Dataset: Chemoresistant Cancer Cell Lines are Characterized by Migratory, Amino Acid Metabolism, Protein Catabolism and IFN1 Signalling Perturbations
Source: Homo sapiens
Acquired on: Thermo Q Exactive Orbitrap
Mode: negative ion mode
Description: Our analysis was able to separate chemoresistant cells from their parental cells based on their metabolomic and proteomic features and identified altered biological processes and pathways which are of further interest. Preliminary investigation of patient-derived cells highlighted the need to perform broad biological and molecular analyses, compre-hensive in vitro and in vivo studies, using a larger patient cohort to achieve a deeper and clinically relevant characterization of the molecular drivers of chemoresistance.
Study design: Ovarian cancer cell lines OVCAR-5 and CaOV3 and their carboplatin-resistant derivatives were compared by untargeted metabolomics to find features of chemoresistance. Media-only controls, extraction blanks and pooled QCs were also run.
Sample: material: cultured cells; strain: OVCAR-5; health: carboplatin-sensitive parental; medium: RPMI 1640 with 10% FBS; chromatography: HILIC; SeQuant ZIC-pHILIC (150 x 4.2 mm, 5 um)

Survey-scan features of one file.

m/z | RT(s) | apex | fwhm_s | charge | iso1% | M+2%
96.960 | 1124 | 9.1e6 | 5 | - | - | -
228.975 | 1126 | 3.2e6 | 16 | 1 | 8 | -
134.916 | 1127 | 1.2e7 | 11 | - | - | -
190.882 | 1128 | 5.8e6 | 12 | - | - | -
272.827 | 1128 | 4.4e6 | 12 | - | - | -
185.868 | 1129 | 2.7e6 | 221 | - | - | -
205.832 | 1130 | 3.9e7 | 246 | - | - | -
203.834 | 1130 | 3.1e7 | 249 | - | - | -
89.024 | 1131 | 5.6e6 | 12 | - | - | -
338.815 | 1133 | 2.7e6 | 52 | - | - | -
160.949 | 1134 | 4.1e7 | 77 | - | - | -
198.905 | 1134 | 1.5e7 | 61 | 1 | 3 | 15
118.957 | 1134 | 2.8e6 | 74 | - | - | -
162.947 | 1135 | 3.0e6 | 75 | - | - | -
236.861 | 1137 | 2.9e7 | 57 | 1 | 3 | 21
298.861 | 1137 | 6.9e6 | 57 | - | - | -
436.773 | 1137 | 5.0e6 | 49 | - | - | -
336.817 | 1138 | 8.6e6 | 53 | - | - | -
154.915 | 1138 | 6.5e6 | 63 | - | - | -
292.827 | 1138 | 3.7e6 | 50 | - | - | -
116.959 | 1139 | 3.5e7 | 78 | - | - | -
216.915 | 1139 | 4.0e6 | 63 | - | - | -
398.817 | 1140 | 4.8e6 | 52 | 1 | 6 | 29
139.975 | 1141 | 1.3e7 | 73 | 1 | 4 | -
95.985 | 1141 | 6.8e6 | 46 | - | - | -
260.905 | 1142 | 7.2e6 | 62 | - | - | -
374.772 | 1143 | 3.7e6 | 48 | - | - | -
95.985 | 1150 | 5.8e6 | 19 | - | - | -
89.024 | 1154 | 5.7e6 | 33 | - | - | -
89.024 | 1183 | 5.4e6 | 7 | - | - | -
89.024 | 1203 | 5.8e6 | 22 | - | - | -
320.062 | 1212 | 6.5e6 | 8 | 1 | 12 | 3
232.763 | 1215 | 1.1e7 | 93 | - | - | -
234.761 | 1215 | 8.5e6 | 89 | - | - | -
89.024 | 1215 | 6.1e6 | 26 | - | - | -
230.766 | 1216 | 5.9e6 | 94 | - | - | -
236.759 | 1223 | 3.0e6 | 89 | - | - | -
131.082 | 1272 | 3.3e6 | 12 | - | - | -
89.024 | 1279 | 5.9e6 | 11 | - | - | -
89.024 | 1291 | 6.0e6 | 42 | - | - | -
96.969 | 1311 | 2.7e6 | 22 | - | - | -
96.969 | 1321 | 2.9e6 | 9 | - | - | -
89.024 | 1352 | 5.1e6 | 25 | - | - | -
96.969 | 1352 | 2.8e6 | 11 | - | - | -
96.969 | 1369 | 2.7e6 | 13 | - | - | -
89.024 | 1388 | 5.2e6 | 64 | - | - | -
173.104 | 1394 | 3.3e7 | 24 | 1 | 6 | -
232.764 | 1438 | 4.8e6 | 153 | - | - | -
234.761 | 1438 | 3.6e6 | 152 | - | - | -
89.024 | 1441 | 4.5e6 | 12 | - | - | -
89.024 | 1456 | 4.5e6 | 14 | - | - | -
89.024 | 1474 | 4.5e6 | 46 | - | - | -
89.024 | 1576 | 3.8e6 | 43 | - | - | -
89.024 | 1618 | 3.5e6 | 7 | - | - | -
94.980 | 1619 | 5.9e6 | 3 | - | - | -
170.833 | 1620 | 5.8e6 | 5 | - | - | -
223.798 | 1620 | 5.0e6 | 7 | - | - | -
172.830 | 1620 | 4.3e6 | 5 | - | - | -
168.836 | 1620 | 3.8e6 | 5 | - | - | -
221.800 | 1620 | 3.3e6 | 7 | - | - | -
172.958 | 1620 | 3.2e6 | 9 | - | - | -
225.796 | 1620 | 2.8e6 | 7 | - | - | -
214.832 | 1620 | 9.0e6 | 7 | - | - | -
212.834 | 1620 | 7.5e6 | 7 | 1 | 2 | -
123.902 | 1620 | 7.1e6 | 7 | 1 | 1 | 67
312.731 | 1620 | 4.5e6 | 6 | 1 | 3 | 78
216.830 | 1620 | 3.5e6 | 7 | 1 | 2 | 14
169.834 | 1621 | 2.6e6 | 6 | - | - | -
303.765 | 1622 | 4.1e6 | 7 | 1 | 4 | 59
94.980 | 1625 | 3.2e7 | 7 | - | - | -
174.947 | 1625 | 2.7e6 | 6 | - | - | -
96.969 | 1627 | 1.3e7 | 6 | - | - | -
89.024 | 1632 | 3.1e6 | 15 | - | - | -
166.054 | 1632 | 1.2e7 | 47 | - | - | -
114.936 | 1634 | 3.0e7 | 21 | 1 | 2 | 52
203.869 | 1634 | 1.5e7 | 25 | 1 | 4 | 88
294.799 | 1634 | 4.9e6 | 26 | 1 | 6 | 48
292.801 | 1635 | 4.1e6 | 27 | - | - | -
207.865 | 1635 | 3.1e6 | 24 | - | - | -
199.170 | 1638 | 2.0e7 | 15 | 1 | 13 | 1
89.024 | 1646 | 3.1e6 | 11 | - | - | -
225.160 | 1647 | 5.6e7 | 31 | 1 | 13 | 1
513.328 | 1647 | 5.4e7 | 29 | 1 | 37 | 9
451.328 | 1647 | 4.7e7 | 31 | 1 | 28 | 4
227.201 | 1647 | 4.6e7 | 28 | 1 | 16 | 2
255.232 | 1647 | 4.0e7 | 28 | 1 | 20 | 2
739.496 | 1647 | 3.5e7 | 29 | 1 | 43 | 12
677.495 | 1647 | 1.9e7 | 29 | 1 | 42 | 10
283.264 | 1647 | 8.3e6 | 29 | 1 | 23 | 4
241.217 | 1647 | 5.3e6 | 28 | 1 | 20 | -
265.147 | 1647 | 5.2e6 | 28 | 1 | 15 | 5
487.305 | 1650 | 3.2e6 | 18 | - | - | -
105.936 | 1657 | 3.1e6 | 20 | - | - | -
134.865 | 1663 | 3.9e6 | 16 | - | - | -
132.868 | 1663 | 3.9e6 | 15 | - | - | -
96.935 | 1680 | 4.9e6 | 10 | - | - | -
383.697 | 1684 | 5.7e6 | 37 | 1 | 4 | 80
381.699 | 1684 | 2.7e6 | 41 | - | - | -
96.935 | 1687 | 7.2e6 | 7 | - | - | -
96.935 | 1698 | 1.0e7 | 12 | - | - | -
96.935 | 1707 | 1.2e7 | 5 | - | - | -
96.935 | 1717 | 1.4e7 | 10 | - | - | -
176.868 | 1730 | 5.6e6 | 104 | - | - | -
189.864 | 1731 | 1.1e7 | 127 | - | - | -
96.935 | 1732 | 1.6e7 | 16 | - | - | -
178.866 | 1732 | 4.9e6 | 104 | - | - | -
98.934 | 1736 | 8.1e6 | 148 | - | - | -
96.935 | 1737 | 1.7e7 | 4 | - | - | -
185.868 | 1740 | 5.5e7 | 123 | 1 | 1 | 88
230.853 | 1740 | 4.2e6 | 82 | - | - | -
232.851 | 1740 | 3.7e6 | 94 | - | - | -
96.935 | 1743 | 1.6e7 | 8 | - | - | -
96.935 | 1749 | 1.6e7 | 7 | - | - | -
96.935 | 1756 | 1.5e7 | 12 | - | - | -
96.935 | 1768 | 1.4e7 | 18 | - | - | -
96.935 | 1794 | 1.1e7 | 10 | - | - | -
96.935 | 1805 | 1.0e7 | 8 | - | - | -
96.935 | 1813 | 1.0e7 | 8 | - | - | -
96.935 | 1823 | 9.6e6 | 5 | - | - | -
96.935 | 1827 | 9.1e6 | 21 | - | - | -
96.935 | 1848 | 8.5e6 | 4 | - | - | -
96.935 | 1852 | 8.1e6 | 4 | - | - | -
96.935 | 1855 | 8.5e6 | 13 | - | - | -
96.935 | 1868 | 8.0e6 | 15 | - | - | -
96.935 | 1891 | 7.6e6 | 5 | - | - | -
96.935 | 1899 | 7.5e6 | 8 | - | - | -
96.935 | 1904 | 7.3e6 | 15 | - | - | -
